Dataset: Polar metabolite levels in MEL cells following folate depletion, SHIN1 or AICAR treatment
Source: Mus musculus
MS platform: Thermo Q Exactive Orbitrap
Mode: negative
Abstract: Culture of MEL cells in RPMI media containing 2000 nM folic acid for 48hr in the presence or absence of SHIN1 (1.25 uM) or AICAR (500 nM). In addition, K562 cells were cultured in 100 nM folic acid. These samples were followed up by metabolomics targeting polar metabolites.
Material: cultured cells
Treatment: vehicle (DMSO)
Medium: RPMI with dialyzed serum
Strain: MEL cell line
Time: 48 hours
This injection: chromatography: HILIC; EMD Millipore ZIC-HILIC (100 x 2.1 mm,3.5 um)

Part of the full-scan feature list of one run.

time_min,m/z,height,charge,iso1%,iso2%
7.39,352.052,2.5e6,-,-,-
7.39,337.041,1.9e6,-,-,-
7.43,115.003,2.7e7,1,4,1
7.43,114.056,1.1e7,1,6,-
7.43,130.998,1.6e6,-,-,-
7.43,120.070,1.5e6,-,-,-
7.43,376.032,1.4e6,-,-,-
7.43,375.038,1.4e6,-,-,-
7.46,191.019,2.3e7,1,7,1
7.46,129.019,1.3e7,1,6,1
7.46,391.032,3.6e6,1,13,-
7.46,390.036,1.0e6,-,-,-
7.46,349.022,9.7e5,-,-,-
7.50,105.019,6.3e6,-,-,-
7.50,228.998,2.6e6,1,10,-
7.50,383.046,1.8e6,1,16,-
7.54,145.014,3.8e6,-,-,-
7.54,305.032,3.7e6,1,9,-
7.54,205.035,3.0e6,1,7,-
7.54,245.077,2.0e6,1,11,-
7.58,352.088,3.7e6,-,-,-
7.58,174.040,1.6e6,1,8,-
7.62,94.980,4.4e6,-,-,-
7.62,190.093,4.1e6,-,-,-
7.62,180.066,2.5e6,1,11,-
7.62,261.061,1.7e6,1,12,-
7.62,217.035,1.4e6,-,-,-
7.69,105.019,5.8e8,1,0,1
7.69,106.022,2.1e7,-,-,-
7.69,234.991,1.6e6,-,-,-
7.73,219.031,1.3e8,1,7,2
7.73,218.035,3.4e7,1,1,27
7.73,253.002,7.9e6,1,6,7
7.73,341.018,6.2e6,1,12,-
7.73,105.022,4.2e6,1,13,-
7.73,75.009,3.5e6,-,-,-
7.73,105.024,1.6e6,-,-,-
7.77,219.020,9.7e5,-,-,-
7.81,206.030,4.6e6,1,7,-
7.81,350.073,2.7e6,1,16,-
7.84,87.020,5.4e6,-,-,-
7.84,94.980,5.2e6,-,-,-
7.84,320.043,2.8e6,1,14,-
7.84,275.040,1.5e6,-,-,-
7.88,233.030,3.5e6,1,9,-
7.88,347.042,1.3e6,-,-,-
7.96,330.046,1.2e7,1,13,2
8.00,190.035,7.3e6,1,6,-
8.00,228.999,1.1e6,1,11,-
8.04,130.014,6.1e6,-,-,-
8.07,88.004,1.4e7,1,2,-
8.07,261.025,1.3e7,1,10,2
8.07,249.042,8.1e6,1,9,-
8.07,287.021,3.6e6,1,11,-
8.07,115.003,3.0e6,1,5,-
8.07,136.033,2.9e6,-,-,-
8.07,116.983,2.3e6,1,7,-
8.07,248.045,1.9e6,-,-,-
8.07,189.004,1.1e6,-,-,-
8.07,173.000,1.0e6,-,-,-
8.07,334.058,9.9e5,1,15,-
8.07,71.014,9.7e5,-,-,-
8.11,129.019,5.2e6,1,8,-
8.11,202.035,2.6e6,1,10,-
8.11,133.014,1.8e6,1,5,-
8.11,405.048,1.4e6,1,16,-
8.11,323.042,1.4e6,1,10,12
8.11,355.011,1.4e6,-,-,-
8.11,204.015,1.3e6,-,-,-
8.11,204.999,1.3e6,-,-,-
8.11,239.003,1.2e6,-,-,-
8.11,277.037,1.2e6,-,-,-
8.15,173.009,2.9e8,1,7,1
8.15,317.032,2.6e7,1,11,2
8.15,142.998,1.8e7,1,6,2
8.15,316.035,5.9e6,-,-,-
8.15,345.027,3.2e6,1,16,-
8.15,128.983,2.9e6,1,6,-
8.15,335.042,2.5e6,1,13,-
8.15,99.009,2.4e6,1,6,-
8.15,170.993,1.6e6,-,-,-
8.15,127.003,1.4e6,-,-,-
8.15,351.002,1.3e6,1,14,-
8.15,369.007,1.1e6,-,-,-
8.15,287.051,9.8e5,-,-,-
8.15,403.555,9.7e5,2,43,-
8.19,307.047,1.7e7,1,9,2
8.19,154.998,9.0e6,1,6,-
8.19,306.051,4.2e6,-,-,-
8.19,170.052,2.2e6,-,-,-
8.23,279.067,1.4e6,-,-,-
8.23,331.028,9.7e5,1,20,-
8.26,163.025,2.6e7,-,-,-
8.26,201.051,1.1e7,1,8,-
8.26,117.019,2.6e6,-,-,-
8.26,134.987,1.0e6,-,-,-
8.30,75.009,7.6e6,-,-,-
8.30,103.003,5.6e6,-,-,-
8.30,157.012,1.0e6,-,-,-
8.34,135.030,3.3e9,-,-,-
